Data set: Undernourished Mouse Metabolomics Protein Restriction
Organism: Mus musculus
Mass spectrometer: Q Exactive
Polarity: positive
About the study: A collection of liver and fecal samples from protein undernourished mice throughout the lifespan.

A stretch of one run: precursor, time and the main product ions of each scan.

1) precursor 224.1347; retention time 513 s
# m/z,norm. int.
113.967,999
224.134,701
159.974,600
141.963,564
93.072,448
165.059,294
72.939,243
131.978,222
97.971,220
56.944,200
121.068,195
155.979,192
200.978,187
79.056,158
91.057,122
177.961,102
58.067,65
102.951,61

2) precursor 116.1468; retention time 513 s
# m/z,norm. int.
116.147,999
74.098,477
98.099,309
70.067,40
100.115,38
72.083,34
81.072,31
71.088,20
60.046,17
57.072,13
56.051,13
55.056,11

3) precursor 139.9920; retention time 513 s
# m/z,norm. int.
58.067,999
116.975,328
83.063,296
70.067,213
69.072,117
72.083,91
123.095,82
57.937,77
55.031,66
117.041,49
89.974,46
59.039,37

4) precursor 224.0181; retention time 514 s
# m/z,norm. int.
113.967,999
159.974,762
141.963,587
93.073,502
165.060,253
72.939,248
56.944,237
200.978,220
131.978,211
97.972,184
121.068,184
155.979,175
79.057,155
91.057,129
58.067,98
177.962,91
156.987,68
119.053,67

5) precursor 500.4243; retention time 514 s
# m/z,norm. int.
455.365,999
109.104,120
315.240,102
69.072,95
95.088,92
175.080,91
107.089,85
315.205,80
67.056,69
81.072,67
159.122,55
163.019,48
119.089,47
56.928,46
57.072,46
120.944,41
121.069,39

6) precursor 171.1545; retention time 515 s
# m/z,norm. int.
72.047,999
171.154,882
89.074,845
83.088,247
55.056,202
100.115,72
115.956,29
119.103,26
60.001,22

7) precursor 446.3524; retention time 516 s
# m/z,norm. int.
151.080,999
428.341,256
446.351,206
150.072,167
191.112,159
123.084,100
152.088,68
95.089,67
122.076,61
416.340,48
392.848,34
392.906,33
69.073,29
57.056,28

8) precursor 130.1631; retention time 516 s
# m/z,norm. int.
130.163,999
88.115,381
87.006,293
74.099,115
57.072,97
113.967,62
78.001,40
96.012,18
86.009,15
86.099,12
84.083,10
74.026,8

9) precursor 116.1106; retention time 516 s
# m/z,norm. int.
74.098,999
98.099,631
116.110,277
70.067,83
81.072,71
71.087,46
72.083,45
57.072,40
56.051,24
55.056,22

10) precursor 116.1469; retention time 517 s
# m/z,norm. int.
116.147,999
74.098,473
98.099,289
81.072,45
70.067,42
72.083,42
71.088,24
100.115,23
60.046,22
57.072,20
55.056,14
56.051,12
79.056,10

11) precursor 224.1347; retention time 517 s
# m/z,norm. int.
113.967,999
224.134,601
159.974,579
141.963,532
93.073,471
72.939,250
165.059,247
97.971,213
200.978,208
56.944,176
131.978,171
155.979,157
121.069,128
79.056,121
177.962,103
91.057,91
58.067,91
182.990,90

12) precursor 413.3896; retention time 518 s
# m/z,norm. int.
149.100,999
189.133,824
174.109,154
203.149,70
175.117,63
413.393,56
93.073,54
151.080,50
97.067,42
69.072,42
81.072,42
109.068,41
83.088,35
191.111,33
121.105,31
283.282,30
336.401,30
133.879,27

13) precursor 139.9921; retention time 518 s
# m/z,norm. int.
58.067,999
83.063,382
116.975,322
70.067,173
69.072,120
55.031,81
72.083,77
97.079,72
98.087,72
123.096,72
57.937,65
54.949,46
57.912,41

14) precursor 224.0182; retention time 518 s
# m/z,norm. int.
113.967,999
159.974,630
141.963,615
93.073,504
72.939,316
165.059,271
56.944,240
131.978,226
155.979,192
97.971,180
200.977,179
121.068,166
79.056,158
58.067,92
177.961,91
91.057,90
90.950,68
118.946,61

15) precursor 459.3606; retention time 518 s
# m/z,norm. int.
165.096,999
149.101,151
441.350,149
205.128,143
69.072,141
81.072,124
191.112,123
109.104,113
177.096,111
163.117,111
55.056,106
95.088,101
83.088,90
121.105,79
137.100,78
459.356,75
97.104,74
57.072,70

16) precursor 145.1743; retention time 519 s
# m/z,norm. int.
121.970,999
62.931,373
100.115,363
103.958,57
100.078,28
72.083,23
55.056,21

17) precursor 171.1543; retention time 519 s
# m/z,norm. int.
72.046,999
89.073,908
171.154,893
83.088,314
55.056,198
100.115,126
145.957,33
94.939,31
88.002,30
125.138,29
111.980,27

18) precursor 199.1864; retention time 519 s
# m/z,norm. int.
74.099,999
100.078,315
199.186,281
72.046,156
83.088,85
158.158,73
55.056,58
113.121,51

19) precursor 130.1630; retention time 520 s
# m/z,norm. int.
130.163,999
88.115,411
87.006,192
57.072,112
74.098,108
113.967,43
78.001,32
96.012,14
86.099,10
70.067,9
74.026,8

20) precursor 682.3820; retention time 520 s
# m/z,norm. int.
637.322,999
337.032,440
581.258,414
83.051,409
57.072,407
147.121,235
525.194,224
682.383,174
393.097,166
469.133,93
91.057,76
151.020,66
141.074,61
159.084,57
239.053,55
175.020,52
65.040,51
105.072,46

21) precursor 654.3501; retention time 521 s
# m/z,norm. int.
637.323,999
581.259,467
337.033,400
57.072,370
83.051,326
147.121,302
525.195,165
393.096,152
469.131,108
239.053,62
141.074,58
175.020,57
91.057,54
169.081,38
227.053,37
105.073,36
151.020,36
163.020,34

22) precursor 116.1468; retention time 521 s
# m/z,norm. int.
116.147,999
74.098,471
98.099,321
70.067,65
81.072,51
72.083,41
100.115,25
71.087,23
57.072,20
55.056,15
56.051,12
79.057,10

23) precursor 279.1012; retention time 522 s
# m/z,norm. int.
279.101,999
219.063,404
149.027,323
201.052,303
173.056,58
95.088,29
81.072,24
269.850,24
114.912,21
57.072,16

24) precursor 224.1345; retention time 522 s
# m/z,norm. int.
113.967,999
159.974,681
141.963,518
224.134,491
93.073,437
56.944,245
72.939,241
200.978,191
155.979,184
165.059,183
131.978,175
121.068,149
79.056,146
97.971,136
177.961,100
91.057,91
58.067,75
90.950,65

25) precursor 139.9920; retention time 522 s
# m/z,norm. int.
58.067,999
83.063,395
116.975,237
70.067,200
69.072,135
55.031,128
123.095,114
57.937,86
72.083,80
81.047,46

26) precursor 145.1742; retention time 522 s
# m/z,norm. int.
121.970,999
62.931,410
100.115,401
103.958,49
100.078,31
72.083,31
55.056,23

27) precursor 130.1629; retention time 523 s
# m/z,norm. int.
130.163,999
88.115,411
87.007,181
74.099,123
57.072,96
113.967,37
78.001,30
84.083,10

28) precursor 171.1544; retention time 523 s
# m/z,norm. int.
171.154,999
89.073,920
72.046,899
55.056,262
83.088,260
100.115,133
163.195,27

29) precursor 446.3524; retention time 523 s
# m/z,norm. int.
151.080,999
446.352,469
428.339,410
165.096,332
150.072,181
191.112,172
166.099,95
123.084,92
95.088,72
152.088,70
137.100,58
271.839,57
83.088,54
221.191,51
99.853,45

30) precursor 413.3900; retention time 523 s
# m/z,norm. int.
413.389,999
109.068,777
97.067,683
189.133,212
81.072,156
149.100,136
93.072,100
95.088,86
69.072,85
397.365,80
57.072,76
222.061,75
162.050,74
259.165,72
69.919,68
